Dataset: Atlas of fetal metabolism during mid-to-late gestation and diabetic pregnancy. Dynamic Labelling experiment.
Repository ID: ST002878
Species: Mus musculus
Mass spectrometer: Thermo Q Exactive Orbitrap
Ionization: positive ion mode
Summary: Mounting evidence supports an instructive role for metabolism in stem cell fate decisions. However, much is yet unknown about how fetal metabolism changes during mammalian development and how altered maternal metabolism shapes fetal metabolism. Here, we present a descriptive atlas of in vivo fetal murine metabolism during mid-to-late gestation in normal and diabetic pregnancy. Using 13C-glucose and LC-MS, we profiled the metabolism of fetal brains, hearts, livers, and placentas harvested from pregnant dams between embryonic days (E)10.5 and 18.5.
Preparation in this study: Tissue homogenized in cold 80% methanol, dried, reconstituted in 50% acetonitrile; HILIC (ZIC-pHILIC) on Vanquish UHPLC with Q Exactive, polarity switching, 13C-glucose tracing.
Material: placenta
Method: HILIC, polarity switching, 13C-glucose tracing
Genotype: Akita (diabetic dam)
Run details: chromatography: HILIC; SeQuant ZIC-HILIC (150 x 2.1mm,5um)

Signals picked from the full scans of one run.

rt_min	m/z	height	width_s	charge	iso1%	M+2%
13.87	382.8752	1.5e4	222	-	-	-
13.87	305.8979	4.8e3	64	-	-	-
13.92	112.1087	8.6e3	23	-	-	-
13.92	188.1279	3.5e3	127	-	-	-
13.92	172.1691	3.1e3	219	-	-	-
13.98	112.1080	9.2e3	117	-	-	-
14.04	103.0867	4.0e3	307	-	-	-
14.09	174.1120	3.3e3	67	-	-	-
14.09	171.1201	2.6e3	23	-	-	-
14.15	161.1281	4.3e3	34	-	-	-
14.20	120.0235	5.4e4	130	-	-	-
14.20	158.0960	3.7e3	27	-	-	-
14.20	141.1019	3.3e3	134	-	-	-
14.20	268.1030	2.8e3	37	-	-	-
14.26	163.0386	3.6e3	40	-	-	-
14.26	383.8747	3.4e3	30	-	-	-
14.26	314.1779	3.4e3	27	-	-	-
14.26	445.1628	2.9e3	20	-	-	-
14.26	180.9635	2.6e3	14	-	-	-
14.26	186.1849	2.5e3	37	-	-	-
14.31	380.8721	4.1e3	64	-	-	-
14.31	139.0862	3.6e3	147	-	-	-
14.31	332.1840	3.1e3	27	-	-	-
14.37	278.9020	1.2e4	206	-	-	-
14.37	202.9330	5.3e3	104	-	-	-
14.37	300.9272	5.0e3	160	-	-	-
14.37	212.0776	4.7e3	54	-	-	-
14.37	290.1698	4.0e3	17	-	-	-
14.37	130.0649	3.4e3	50	-	-	-
14.37	98.0715	3.2e3	104	-	-	-
14.37	250.9932	3.2e3	37	-	-	-
14.37	251.9773	2.8e3	34	-	-	-
14.37	124.9373	2.7e3	20	-	-	-
14.37	85.0652	2.4e3	30	-	-	-
14.43	274.9092	2.0e4	140	-	-	-
14.43	404.1733	1.4e4	34	1	24	-
14.43	247.1776	6.6e3	20	-	-	-
14.43	296.0504	6.5e3	292	-	-	-
14.43	268.1619	5.8e3	14	-	-	-
14.43	299.2569	3.5e3	34	-	-	-
14.43	382.8449	3.1e3	61	-	-	-
14.43	339.3435	3.1e3	34	-	-	-
14.43	652.8388	3.0e3	44	-	-	-
14.43	317.9329	2.9e3	20	-	-	-
14.49	189.1250	1.4e4	23	-	-	-
14.49	198.1121	1.2e4	27	-	-	-
14.49	215.1384	1.2e4	27	-	-	-
14.49	254.1692	9.9e3	20	-	-	-
14.49	265.1108	9.3e3	37	-	-	-
14.49	400.2216	9.0e3	23	-	-	-
14.49	239.1687	8.8e3	23	-	-	-
14.49	131.1176	6.5e3	37	-	-	-
14.49	189.1225	5.8e3	23	-	-	-
14.49	212.1123	4.0e3	64	-	-	-
14.49	168.1015	3.9e3	91	-	-	-
14.49	191.1636	3.7e3	144	-	-	-
14.49	453.8775	3.7e3	27	-	-	-
14.49	136.1118	3.4e3	61	-	-	-
14.49	130.1224	2.8e3	20	-	-	-
14.54	257.1793	6.7e4	27	-	-	-
14.54	144.1128	5.5e4	23	-	-	-
14.54	233.1488	4.2e4	27	1	16	-
14.54	234.9169	3.3e4	150	-	-	-
14.54	190.1313	3.0e4	23	-	-	-
14.54	234.1328	1.6e4	34	-	-	-
14.54	172.1076	1.5e4	20	-	-	-
14.54	211.1161	7.9e3	20	-	-	-
14.54	122.0712	7.6e3	47	-	-	-
14.54	256.1761	5.9e3	23	-	-	-
14.54	126.1024	5.8e3	27	-	-	-
14.54	160.9010	4.0e3	154	-	-	-
14.54	129.9567	3.6e3	104	-	-	-
14.59	120.0235	6.2e4	24	-	-	-
14.59	340.8807	1.1e4	123	-	-	-
14.59	189.1412	1.0e4	23	-	-	-
14.59	213.1227	3.9e3	219	-	-	-
14.59	463.1446	3.6e3	41	-	-	-
14.59	140.0815	3.5e3	41	-	-	-
14.59	85.0764	3.2e3	64	-	-	-
14.59	362.0217	3.2e3	91	-	-	-
14.59	256.0581	3.2e3	61	-	-	-
14.59	89.1076	3.0e3	27	-	-	-
14.59	466.8286	3.0e3	37	-	-	-
14.65	211.1687	5.2e3	523	-	-	-
14.65	134.0710	3.3e3	44	-	-	-
14.65	200.1277	2.6e3	40	-	-	-
14.71	444.8457	5.0e3	317	-	-	-
14.71	184.9194	3.8e3	127	-	-	-
14.71	136.1046	3.4e3	196	-	-	-
14.71	317.9956	3.3e3	77	-	-	-
14.76	192.1225	1.0e4	30	-	-	-
14.76	262.1428	3.0e3	114	-	-	-
14.82	212.0861	1.9e4	67	-	-	-
14.82	253.1788	2.7e3	30	-	-	-
14.88	252.6639	4.5e3	20	-	-	-
14.88	440.8364	2.6e3	24	-	-	-
14.93	199.1319	2.8e3	20	-	-	-
15.05	81.0451	3.0e3	121	-	-	-
15.05	78.0134	2.5e3	27	-	-	-
15.10	316.1870	6.6e3	376	-	-	-
